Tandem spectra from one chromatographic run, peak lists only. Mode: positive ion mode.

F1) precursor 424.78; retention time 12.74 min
71.16 3
89.15 47
130.22 7
133.22 42
134.22 3
151.25 5
173.54 11
177.29 7
195.32 6
239.39 100
240.39 9
407.74 11
408.74 2
424.62 2

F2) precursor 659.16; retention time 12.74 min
87.13 10
89.15 100
125.22 6
133.22 88
134.22 7
173.54 29
173.55 8
177.29 25
196.63 5
221.36 7
459.74 85
460.74 14
659.10 9
659.16 52

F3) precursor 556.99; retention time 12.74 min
87.13 5
89.15 82
130.22 9
133.22 81
134.22 6
173.54 4
177.29 25
283.46 5
327.53 5
355.42 7
356.42 7
371.60 100
372.60 23
556.99 24

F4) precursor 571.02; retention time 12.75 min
87.13 7
89.15 100
109.21 17
127.24 8
133.22 89
173.54 8
173.54 31
177.29 29
191.33 7
209.36 25
309.55 10
371.60 100
372.60 22
571.02 33

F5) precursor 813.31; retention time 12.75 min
95.18 14
141.23 6
159.26 4
173.55 3
215.34 65
216.35 7
239.47 4
311.57 4
313.58 97
314.59 26
453.77 3
453.81 100
454.81 44
813.33 4

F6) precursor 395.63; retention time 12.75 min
67.12 43
69.14 60
81.15 100
83.17 52
95.18 93
97.20 38
109.21 69
123.24 36
147.26 34
173.54 47
195.32 44
245.47 74
263.50 72
395.63 97

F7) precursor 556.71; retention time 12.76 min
89.15 72
133.22 68
173.54 4
177.29 20
221.36 4
279.37 4
283.46 4
299.36 4
327.53 6
355.42 12
356.42 6
371.60 100
539.95 4
556.99 31

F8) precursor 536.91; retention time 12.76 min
81.15 12
95.18 16
109.21 11
121.22 19
135.25 19
247.49 44
248.49 11
265.52 100
266.52 24
282.56 11
339.63 91
340.63 29
357.65 69
358.66 27

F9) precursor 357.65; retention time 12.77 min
67.12 29
69.14 52
81.15 43
83.17 44
95.18 70
97.20 35
107.19 25
109.21 35
121.22 62
135.25 55
173.55 31
247.49 87
265.52 100
339.63 73

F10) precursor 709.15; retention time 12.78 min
153.24 29
170.29 11
173.55 13
225.44 11
255.38 18
259.41 18
273.40 27
313.58 67
314.59 24
483.87 26
495.79 12
511.87 100
512.87 40
709.11 13

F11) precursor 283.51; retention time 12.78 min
67.12 29
81.15 32
93.16 22
95.18 32
97.20 22
107.19 21
109.21 25
121.22 24
125.22 78
135.25 20
205.40 28
215.39 19
233.42 31
251.45 100

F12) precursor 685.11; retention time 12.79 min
210.32 6
428.61 4
497.80 14
498.81 4
522.90 1
684.97 1
685.11 100
685.25 1

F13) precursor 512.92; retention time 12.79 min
89.15 67
90.15 3
133.22 63
134.22 4
173.54 2
177.29 17
221.36 3
239.39 4
283.46 5
327.53 100
328.53 18
495.88 4
496.89 2
512.92 13

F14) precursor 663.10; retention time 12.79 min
107.19 5
125.22 5
142.26 4
152.26 7
153.24 5
170.29 52
171.29 19
244.40 16
245.40 9
313.58 28
314.59 36
482.86 27
483.87 100
484.87 21

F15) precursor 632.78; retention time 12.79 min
114.19 33
173.54 18
223.28 46
225.27 17
285.29 32
299.36 27
355.42 55
356.42 18
357.40 49
358.40 18
359.38 100
360.39 26
371.47 45
415.45 39

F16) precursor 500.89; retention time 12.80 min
107.19 12
125.22 13
135.21 9
142.26 9
152.26 12
153.24 14
170.29 100
171.29 11
173.54 10
244.40 22
313.58 67
314.59 13
482.86 79
483.87 32

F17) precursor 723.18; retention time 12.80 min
95.18 10
125.22 14
203.33 11
259.41 78
260.42 11
289.45 44
309.55 100
310.56 19
311.57 51
313.59 17
493.85 63
494.85 23
525.90 58
526.91 31

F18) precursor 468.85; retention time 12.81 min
89.15 60
130.22 6
133.22 44
177.29 14
195.32 4
239.39 4
283.46 100
284.46 11
451.81 4
468.85 5

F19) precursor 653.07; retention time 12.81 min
95.18 3
125.18 8
143.21 15
161.24 4
173.54 3
199.29 19
217.32 53
218.33 6
239.47 2
313.58 100
314.59 18
455.79 74
456.79 20

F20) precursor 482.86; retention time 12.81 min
71.16 13
89.15 100
90.15 13
107.19 15
125.22 22
133.22 74
134.22 16
170.29 58
171.29 29
177.29 25
283.46 98
284.46 80
466.84 16
467.82 15

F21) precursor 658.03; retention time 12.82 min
87.13 1
89.15 8
133.22 9
173.55 2
177.29 3
183.24 1
313.58 3
401.54 6
459.74 9
497.80 16
498.81 5
617.87 2
642.12 1
658.03 100

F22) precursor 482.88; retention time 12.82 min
71.16 6
89.15 67
97.20 4
125.22 5
133.22 48
170.29 23
177.29 16
195.32 5
239.39 5
283.46 100
284.46 12
465.84 11
466.84 4
482.86 11

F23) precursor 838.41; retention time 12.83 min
95.18 4
109.21 4
173.54 4
239.47 5
265.52 7
313.58 100
314.59 6
339.63 65
465.71 6
539.82 16
565.86 11
578.09 77
623.09 4
838.33 6

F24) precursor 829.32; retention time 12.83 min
143.21 7
173.54 31
231.35 23
311.57 9
313.58 100
314.59 33
469.82 36
470.82 27
497.80 16
603.08 19
604.07 13
660.02 11
794.33 43
829.29 56

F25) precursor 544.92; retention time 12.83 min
81.15 7
95.18 7
97.20 10
125.22 21
141.27 15
155.26 38
203.33 14
223.43 22
227.35 23
251.45 12
259.41 43
325.56 28
509.85 100
510.86 52

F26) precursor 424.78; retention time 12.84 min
89.15 44
130.22 5
133.22 41
151.25 4
177.29 7
195.32 4
239.39 100
240.39 8
407.74 4

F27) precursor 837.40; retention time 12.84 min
173.54 15
269.44 11
273.46 13
291.48 13
313.58 100
314.59 31
467.84 11
507.91 30
508.91 16
604.06 26
605.07 22
622.09 35
623.09 33
785.31 12

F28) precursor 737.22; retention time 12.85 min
163.27 16
181.30 12
191.30 15
227.35 10
265.41 35
283.44 73
284.44 12
301.47 43
313.59 93
314.59 20
521.90 69
522.91 30
539.93 100
540.94 48

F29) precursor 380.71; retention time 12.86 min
89.15 46
107.18 4
130.22 5
133.22 30
151.25 6
173.54 2
177.29 6
195.32 100
196.32 7
363.67 2

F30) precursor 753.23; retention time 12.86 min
161.26 4
173.54 10
179.28 7
197.31 8
225.34 4
243.36 7
299.45 4
313.58 100
314.59 22
317.47 53
318.48 9
555.94 66
556.94 29
753.17 3

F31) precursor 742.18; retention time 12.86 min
95.18 1
146.85 2
173.54 2
266.40 2
267.40 1
313.58 6
314.59 2
485.68 3
487.70 1
495.78 3
496.79 2
497.80 12
498.81 4
742.18 100

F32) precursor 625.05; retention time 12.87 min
81.15 8
109.21 6
115.19 10
133.23 5
173.54 49
189.30 11
313.58 100
314.59 21
331.61 6
427.77 14
575.92 6
593.95 13
607.98 12
624.93 9

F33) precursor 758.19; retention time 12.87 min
95.18 17
146.85 17
173.54 22
204.67 14
207.66 14
313.58 77
328.59 18
330.34 17
406.36 15
497.80 100
498.81 32
503.71 23
561.16 19
623.67 16

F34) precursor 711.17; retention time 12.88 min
95.18 3
109.21 16
155.26 12
173.29 26
173.54 5
229.37 8
257.39 4
275.42 66
276.43 11
313.58 100
314.59 21
495.86 5
513.89 63
514.89 24

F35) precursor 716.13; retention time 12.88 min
89.15 3
133.22 4
173.55 4
227.35 5
283.44 4
311.57 12
313.58 4
497.80 14
498.81 4
519.88 14
654.07 6
670.08 9
671.09 3
716.13 100

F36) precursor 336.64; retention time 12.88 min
71.16 4
73.10 5
85.19 3
89.15 63
90.15 2
107.18 6
130.22 3
133.22 12
146.85 2
151.25 100
152.25 3
173.54 3
319.60 3

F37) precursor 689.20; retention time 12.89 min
85.19 12
87.13 11
89.15 100
130.22 12
133.22 91
173.54 26
177.29 34
221.36 7
257.50 8
503.81 40
504.81 18
672.16 23
673.16 10
689.20 75

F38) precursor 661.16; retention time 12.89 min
81.15 8
89.15 14
95.18 11
173.54 24
266.55 17
284.58 77
285.58 16
311.57 16
312.57 8
460.78 52
461.79 20
466.92 8
484.95 13
661.16 100

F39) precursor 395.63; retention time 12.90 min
69.14 43
81.15 45
83.17 37
89.15 29
95.18 50
97.20 38
109.21 31
195.32 41
196.32 29
245.47 53
263.50 37
327.56 31
363.57 42
395.63 100

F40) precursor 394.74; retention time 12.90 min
69.14 10
71.16 13
81.15 10
83.17 16
89.15 47
95.18 15
109.21 10
133.22 27
173.54 11
195.32 100
245.47 18
263.50 12
363.57 13
377.70 14

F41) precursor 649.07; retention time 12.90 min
81.15 7
95.18 38
109.21 9
135.25 10
146.84 7
159.26 9
173.55 9
215.34 71
311.57 100
312.57 22
313.58 17
451.79 98
452.79 32
649.07 6

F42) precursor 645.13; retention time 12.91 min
85.19 10
87.13 8
89.15 100
117.21 8
130.21 12
133.22 86
173.55 9
177.29 31
257.50 9
459.74 41
460.74 10
628.09 36
629.10 14
645.13 75

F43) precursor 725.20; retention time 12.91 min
133.23 21
151.26 16
173.54 9
179.29 12
215.34 16
253.40 19
271.42 39
289.45 46
290.46 8
313.59 90
314.59 21
509.89 10
527.92 100
528.93 46

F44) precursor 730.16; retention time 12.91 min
146.85 2
146.86 1
146.87 1
173.54 2
255.37 1
313.59 4
429.64 1
473.67 4
497.80 15
498.81 4
668.10 3
669.10 2
730.16 100
730.24 3

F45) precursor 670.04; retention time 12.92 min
95.18 11
114.48 6
173.54 68
197.27 9
229.13 6
311.57 7
313.58 20
415.57 34
416.57 12
495.44 6
495.79 10
496.79 39
497.80 100
498.81 11

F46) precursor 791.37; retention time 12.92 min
89.15 61
133.22 62
173.54 14
173.54 100
177.29 24
311.57 13
313.58 32
368.84 12
497.80 54
535.82 24
591.95 48
592.95 14
594.99 21
791.38 59

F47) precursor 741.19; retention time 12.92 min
109.21 3
125.22 3
173.54 3
266.40 14
305.46 4
313.59 14
314.59 5
484.70 7
485.69 3
497.77 3
497.81 14
498.81 5
543.93 6
741.19 100

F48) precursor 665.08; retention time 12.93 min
137.20 11
155.22 7
173.25 8
173.54 8
229.33 14
231.35 13
311.57 45
312.57 10
313.58 39
314.59 7
467.80 68
468.80 19
495.78 15
665.06 100

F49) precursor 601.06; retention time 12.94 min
85.19 12
89.15 100
117.21 7
130.22 8
133.22 70
173.55 8
177.29 26
221.36 6
257.50 11
415.67 30
416.67 8
584.02 37
585.03 18
601.06 48

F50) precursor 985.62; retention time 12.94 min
173.54 29
229.37 21
269.44 11
313.58 100
314.59 36
351.60 10
467.84 34
468.84 23
507.91 37
508.91 40
590.07 19
591.07 22
608.10 12
609.10 18

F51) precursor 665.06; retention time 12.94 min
81.15 5
127.20 5
137.20 21
155.22 12
173.25 13
229.33 28
311.57 15
313.58 64
314.59 14
467.80 100
468.80 31
495.78 6
665.06 41
665.12 5

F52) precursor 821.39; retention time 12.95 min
173.54 34
229.37 17
269.44 14
311.57 100
312.57 30
313.58 38
465.82 22
505.89 52
506.89 28
588.05 34
589.06 21
592.09 15
606.08 19
607.08 15

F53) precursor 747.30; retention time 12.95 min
87.13 12
89.15 100
131.20 7
133.22 100
173.54 39
173.55 7
177.29 26
221.36 7
313.59 12
353.57 6
547.88 50
548.88 20
731.27 7
747.31 50

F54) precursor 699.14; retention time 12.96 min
81.15 1
91.13 1
173.54 6
184.32 1
224.35 8
225.35 1
243.33 1
311.57 2
313.59 2
442.64 6
497.80 17
498.81 5
699.14 100
699.36 1

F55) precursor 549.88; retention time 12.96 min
85.11 10
93.16 9
95.18 11
121.22 8
173.53 20
173.54 100
179.28 9
225.33 21
282.56 14
296.59 12
313.58 31
331.61 13
349.58 22
519.84 20

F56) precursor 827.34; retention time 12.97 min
95.18 4
109.21 13
155.26 5
173.29 7
173.54 4
173.55 17
229.37 65
230.37 10
313.58 100
314.59 29
467.84 100
468.84 49
496.79 4
827.36 70

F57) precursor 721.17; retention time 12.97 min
147.23 7
165.26 18
173.55 20
211.31 7
221.31 11
267.39 13
285.42 60
285.53 8
313.59 100
314.59 24
459.78 13
491.83 7
523.89 78
524.89 31

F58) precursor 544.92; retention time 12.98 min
95.18 14
97.20 19
125.22 35
189.30 15
203.33 26
227.35 32
259.41 100
260.42 16
271.50 25
327.58 78
328.58 22
479.81 15
511.87 99
512.88 51

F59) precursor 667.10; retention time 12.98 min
83.17 10
95.18 3
111.19 4
157.24 11
173.55 3
175.27 15
213.32 49
214.33 5
231.35 61
232.36 6
313.58 100
314.59 19
469.82 91
470.82 27

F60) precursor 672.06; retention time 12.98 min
89.15 18
133.22 18
173.55 14
197.27 7
255.49 7
313.58 10
314.59 8
415.57 22
416.57 29
459.74 15
497.80 34
498.81 100
499.81 25
510.86 6

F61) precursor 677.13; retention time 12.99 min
121.22 12
173.54 20
184.32 81
185.32 9
258.43 18
284.58 12
313.58 65
314.59 12
482.94 44
483.94 19
496.89 100
497.90 35
500.96 27
501.97 10

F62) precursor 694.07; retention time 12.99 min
139.21 4
173.54 10
173.55 13
184.26 5
219.28 7
313.58 16
314.59 6
437.57 6
455.60 6
469.82 5
496.85 9
497.87 4
694.07 100
694.16 9

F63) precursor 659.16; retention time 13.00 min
87.13 8
89.15 100
130.21 8
133.22 99
173.54 8
177.29 33
221.36 6
239.39 4
283.46 5
415.66 4
459.74 84
460.74 21
642.12 6
659.16 58

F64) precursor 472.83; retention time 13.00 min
81.15 5
95.18 4
109.21 37
125.22 13
127.24 16
155.26 10
173.54 9
205.40 4
223.43 4
233.42 8
251.45 84
252.45 12
283.51 100
284.51 17

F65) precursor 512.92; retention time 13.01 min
71.16 14
85.19 11
89.15 100
130.22 9
133.22 80
173.54 6
177.29 27
257.50 7
301.57 6
327.53 66
328.53 13
495.88 55
496.89 22
512.92 25

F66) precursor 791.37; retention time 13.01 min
89.15 81
133.22 100
173.54 15
173.55 45
177.29 40
265.43 8
313.58 22
314.59 8
497.80 23
535.82 9
591.95 75
592.95 33
775.34 6
791.37 96

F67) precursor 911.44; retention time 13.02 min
189.28 13
207.31 11
225.33 25
281.42 35
282.42 11
313.47 13
313.58 100
314.59 43
519.88 62
520.89 49
537.91 24
538.92 23
551.94 35
552.95 38

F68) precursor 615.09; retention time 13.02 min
87.13 6
89.15 91
130.22 8
133.22 83
134.22 4
173.55 5
177.29 30
221.36 5
327.53 4
371.60 5
415.67 100
416.67 22
598.05 8
615.09 46

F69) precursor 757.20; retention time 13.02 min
126.18 4
138.19 3
168.23 3
173.54 6
173.55 14
282.41 19
313.58 11
317.98 3
322.73 3
497.80 9
498.81 3
500.71 3
523.36 3
757.20 100

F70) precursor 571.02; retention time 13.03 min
87.13 4
89.15 93
130.22 8
133.22 84
134.22 6
173.54 6
177.29 24
221.36 4
283.46 6
327.53 6
371.60 100
372.60 22
553.98 6
571.02 28

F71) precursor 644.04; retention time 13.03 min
89.15 4
91.13 1
97.12 1
133.22 3
173.54 2
177.29 1
313.58 2
387.55 8
388.55 1
459.74 3
497.80 16
498.81 4
643.91 1
644.04 100

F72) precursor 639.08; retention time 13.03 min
83.17 8
95.18 3
109.21 3
111.19 6
129.22 9
203.33 30
204.33 3
239.47 6
257.50 2
313.58 100
314.59 20
331.61 3
441.79 72
442.80 22

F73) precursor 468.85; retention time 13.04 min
71.16 18
85.19 13
89.15 100
130.22 9
133.22 65
173.54 5
177.29 22
239.39 6
257.50 10
283.46 69
284.46 8
451.81 70
452.82 19
468.85 9

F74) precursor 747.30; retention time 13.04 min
87.13 12
89.15 100
90.15 7
133.22 82
134.22 5
173.54 13
177.29 30
221.36 6
311.57 13
517.87 9
518.87 5
547.88 60
548.88 22
747.31 54

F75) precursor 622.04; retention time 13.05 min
81.15 4
83.17 11
95.18 6
109.21 4
111.19 7
129.22 13
173.54 4
203.33 35
239.47 6
313.58 100
314.59 21
441.80 51
442.80 20
622.01 10

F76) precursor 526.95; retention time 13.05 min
89.15 73
90.15 3
130.22 6
133.22 72
173.54 4
177.29 21
221.36 3
239.39 5
283.46 5
327.53 100
328.53 20
509.91 7
510.91 3
526.95 17

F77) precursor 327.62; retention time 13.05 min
71.13 100
71.16 5
72.12 65
81.15 5
89.16 50
95.18 5
133.22 4
141.27 4
173.54 9
282.56 51
299.60 8
327.52 11
327.63 16
327.71 21

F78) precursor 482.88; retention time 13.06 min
89.15 64
90.15 3
130.22 7
133.22 51
134.22 3
173.54 2
177.29 16
195.32 4
239.39 5
283.46 100
284.46 12
465.84 7
482.88 6

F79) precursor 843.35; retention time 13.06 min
111.19 4
157.24 4
173.54 7
173.55 4
189.30 9
213.32 4
245.38 41
246.39 7
313.58 100
314.59 32
483.85 50
484.85 33
618.13 25
843.37 20

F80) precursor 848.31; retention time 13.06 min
311.57 6
313.58 13
405.54 4
497.80 10
498.81 3
591.81 6
651.08 3
652.09 5
660.02 23
661.02 15
686.09 4
687.10 3
742.18 6
848.31 100

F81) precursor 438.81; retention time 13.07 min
71.16 3
89.15 47
130.22 5
133.22 43
151.25 5
173.54 2
177.29 7
195.32 5
239.39 100
240.39 8
421.77 8
438.94 6

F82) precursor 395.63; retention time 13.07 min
81.15 15
83.17 17
89.15 63
90.15 17
95.18 21
97.20 17
133.22 30
195.32 100
196.32 62
245.47 15
263.50 15
378.70 14
395.61 19
395.63 19

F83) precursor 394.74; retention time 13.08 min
71.16 8
81.15 4
85.19 3
89.15 52
107.18 5
130.22 5
133.22 35
151.25 6
173.55 4
177.29 7
195.32 100
196.32 8
363.67 3
377.70 13

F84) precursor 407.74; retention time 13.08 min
69.14 17
71.16 23
85.19 10
89.15 61
111.23 8
133.22 34
149.17 100
150.18 7
167.20 8
173.54 8
177.29 7
195.32 30
239.39 12
407.74 9

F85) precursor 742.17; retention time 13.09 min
267.39 6
313.59 1
485.68 6
486.69 2
497.81 17
498.81 5
579.97 1
742.03 1
742.06 1
742.10 1
742.18 100

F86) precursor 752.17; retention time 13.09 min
173.54 6
279.40 6
311.57 1
313.58 5
495.78 15
496.79 4
497.69 6
498.70 2
540.93 1
555.94 2
684.08 3
685.08 1
752.17 100
752.26 16

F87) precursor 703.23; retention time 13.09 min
87.13 9
89.15 100
90.15 14
133.22 82
134.22 16
177.29 23
178.29 8
284.58 6
481.83 5
503.81 27
504.81 55
505.82 15
511.00 14
529.03 9

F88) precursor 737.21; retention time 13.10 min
95.18 3
121.22 6
139.25 4
163.27 4
173.54 5
227.35 6
245.38 26
246.39 4
301.46 45
302.47 9
313.58 100
314.59 23
539.93 65
540.93 30

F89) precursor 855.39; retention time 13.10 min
147.26 3
165.29 8
173.55 18
239.40 12
240.41 5
311.57 5
313.56 4
313.58 100
314.59 35
381.57 4
477.87 8
478.87 4
630.10 6
855.36 5

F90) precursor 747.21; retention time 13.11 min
87.13 11
89.15 100
133.22 88
177.29 30
225.34 8
281.42 11
311.57 24
517.87 17
518.87 8
535.90 8
547.88 77
548.88 19
549.93 12
747.31 71

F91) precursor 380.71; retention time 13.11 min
71.16 22
85.19 15
89.15 100
90.15 3
107.18 6
130.22 10
133.22 43
151.25 8
177.29 12
195.32 64
196.32 4
257.50 4
363.67 85
364.68 18

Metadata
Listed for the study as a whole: Synechococcus, environmental samples
Instrument: Orbitrap ID-X
Study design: Interlaboratory comparison of LC-MS analysis of marine dissolved organic matter and algal extracts. Samples include algal extracts (A), a mixture (M), and dilutions/mixtures thereof, with blanks and QC mixes measured in triplicate in positive mode.
Extract: PPL solid-phase extraction
Material: algal extract
Method: Orbitrap ID-X, positive mode, MS2
Project: DOM Interlab-LCMS 2021 - lab13
MassIVE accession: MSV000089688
